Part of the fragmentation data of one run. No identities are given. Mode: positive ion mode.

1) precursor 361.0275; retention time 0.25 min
269.0508|25
261.0244|31
257.0480|32
246.0520|28
245.0508|59
233.0510|27
227.0448|23
203.0491|94
200.0456|26
198.9782|26
193.0480|20
185.0434|32
183.0521|46
180.0855|37
174.0438|31
173.0296|28
162.9999|28
162.0747|100
162.0467|36
161.0286|22
155.0199|22
150.9880|21
144.0659|24
143.0229|33
135.0061|27
127.0417|52
116.9907|46
104.9936|62

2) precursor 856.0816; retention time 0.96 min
644.0099|35
622.0339|5
236.0605|14
235.0580|100
233.0793|6

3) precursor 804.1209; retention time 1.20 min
644.0121|6
184.1014|8
183.1003|78
182.0882|14
181.0842|100

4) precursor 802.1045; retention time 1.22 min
644.0126|5
183.1002|31
182.0871|11
181.0841|100

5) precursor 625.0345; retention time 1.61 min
623.0319|21
622.0287|100
558.0164|4
540.0063|12
477.9897|4

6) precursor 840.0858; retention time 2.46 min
645.0198|16
644.0111|100
221.0788|50
220.0668|5
219.0630|77

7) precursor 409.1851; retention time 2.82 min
409.1834|100
407.1865|7
391.1966|18
347.1720|2

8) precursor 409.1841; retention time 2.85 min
409.1843|100
407.1919|4
392.1989|6
391.1970|8
229.1217|8
203.0548|3

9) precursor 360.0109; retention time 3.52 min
247.0802|63
243.0852|51
219.0966|52
217.1284|71
216.1248|100
211.0614|53
202.1107|67
138.0658|56

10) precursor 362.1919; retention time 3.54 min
362.1902|100
360.1763|6
359.6835|8
277.0963|4
133.0859|5
121.0652|4
89.0604|8

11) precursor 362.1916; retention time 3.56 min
362.1898|100
359.6934|15
227.0581|16

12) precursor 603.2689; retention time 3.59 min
433.1747|4
416.1686|22
415.1647|100
263.0810|39
246.0743|5
245.0701|49
228.0633|4
227.0597|37

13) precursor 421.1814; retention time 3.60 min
421.1874|4
384.1692|7
383.1656|22
337.1610|5
251.0894|10
249.0951|6
234.0807|12
233.0760|100
217.0869|5
215.0650|8
205.0876|4
173.0598|9
167.0712|9

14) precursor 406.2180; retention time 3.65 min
406.2181|100
404.2087|1
403.7088|2
403.2092|1
391.2130|1
303.1189|1
287.1493|1
277.0984|1
251.0813|1
233.0741|2
207.0584|1
177.1150|1
155.0715|1
133.0862|3

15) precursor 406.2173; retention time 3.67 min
406.2167|100
404.2117|4
403.7044|4
391.2050|4
181.0523|4
121.0637|4
89.0627|3

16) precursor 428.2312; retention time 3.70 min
428.2306|100
425.7244|4
425.2228|2
404.2138|1
403.7104|1
303.1124|1
277.1003|1
251.0805|1
240.1118|1
233.0717|1
218.0957|1
189.0444|1
177.1129|1
161.0685|1
144.0773|1
133.0872|1
89.0601|1

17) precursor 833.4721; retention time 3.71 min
833.4713|100
622.0322|2

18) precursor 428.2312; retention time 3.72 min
428.2305|100
425.7260|3
425.2520|3
233.0732|3
232.0715|28
217.0494|4
196.0872|2
189.0496|2
118.9683|3

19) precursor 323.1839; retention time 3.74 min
321.1671|78
321.1284|81
181.0495|100
160.9933|49
98.9760|40

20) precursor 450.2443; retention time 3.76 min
450.2435|100
447.7321|3
447.2303|4
285.0590|2
283.0237|4
277.0964|2
268.0566|2
267.0538|3
241.0971|3
237.0917|3
236.0886|2
235.0870|3
234.0847|3
233.0785|5
231.0736|3
230.0717|2
160.9877|3
149.0598|11
109.0678|2
105.0341|6
89.0609|2

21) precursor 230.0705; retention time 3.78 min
215.0237|30
198.0165|4
197.0131|56
184.0052|6
180.0055|7
179.0022|76
165.9949|11
163.0285|6
161.9965|6
160.9918|100
149.0608|29
147.9834|13
145.0178|10
117.0026|10
106.0384|6
105.0347|92
100.9926|7
95.0507|5
77.0403|13

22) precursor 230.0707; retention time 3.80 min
215.0238|26
197.0135|58
184.0054|8
180.0062|4
179.0022|65
165.9956|7
163.0276|4
161.9957|6
160.9915|85
149.0605|28
147.9840|11
145.0181|7
117.0030|16
106.0394|5
105.0346|100
100.9919|9
95.0501|4
77.0408|11

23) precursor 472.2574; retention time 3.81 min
472.2578|100
469.2494|4
283.0322|2
267.1209|3
265.1363|4
264.1294|4
263.1260|34
261.1084|9
234.0815|2
233.0799|11
229.0730|2
149.0594|5

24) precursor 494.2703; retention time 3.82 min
494.2702|100
492.2665|1
491.7610|2
491.2624|2
319.1118|1
301.0966|2
289.1430|1
283.0850|1
281.1342|1
233.0768|1
215.0230|1
144.0775|1
133.0863|1
89.0613|1

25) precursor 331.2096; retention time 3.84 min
331.2095|100
329.1937|22
251.0893|3

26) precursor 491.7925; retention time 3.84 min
301.0919|26
293.1766|27
283.1532|34
281.1739|23
281.1347|26
251.1617|68
233.0782|100
177.1112|24
152.0637|25
133.0840|27
89.0611|54

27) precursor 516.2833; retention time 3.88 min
516.2831|100
513.7846|2
513.2725|3
309.1652|1
306.1400|1
305.1352|2
277.1071|1
233.0795|1
193.1634|1
191.1436|2
177.1126|1
175.1514|1
151.1495|1
137.0968|2
135.1156|1
133.1019|2
133.0859|2
127.0380|1
107.0852|1
103.0401|1
97.0292|1

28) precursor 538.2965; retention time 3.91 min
538.2963|100
536.2901|1
535.7898|1
535.2871|2
478.2563|1
477.2466|3
385.0500|1
355.0422|1
333.0645|5
233.0783|1
177.1189|1
133.0861|1
89.0607|1

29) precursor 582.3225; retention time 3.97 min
582.3224|100
579.8138|1
579.3146|1
177.1112|1
133.0869|1
89.0614|1

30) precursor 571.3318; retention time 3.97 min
568.3060|13
567.3094|5
481.2596|5
435.2260|6
360.1635|17
291.0819|7
287.1414|6
277.1054|5
233.0796|10
221.1399|23
216.1239|30
188.1051|9
184.0722|15
178.1152|6
177.1134|63
166.0907|50
159.0664|20
144.0770|62
133.0871|100
123.1168|14
122.0645|6
117.0915|9
89.0602|85

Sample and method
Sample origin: Homo sapiens
Acquired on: maXis
Treatment: before probiotic supplement
Method: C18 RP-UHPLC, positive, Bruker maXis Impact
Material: rectal swab
Clinical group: pregnant
Data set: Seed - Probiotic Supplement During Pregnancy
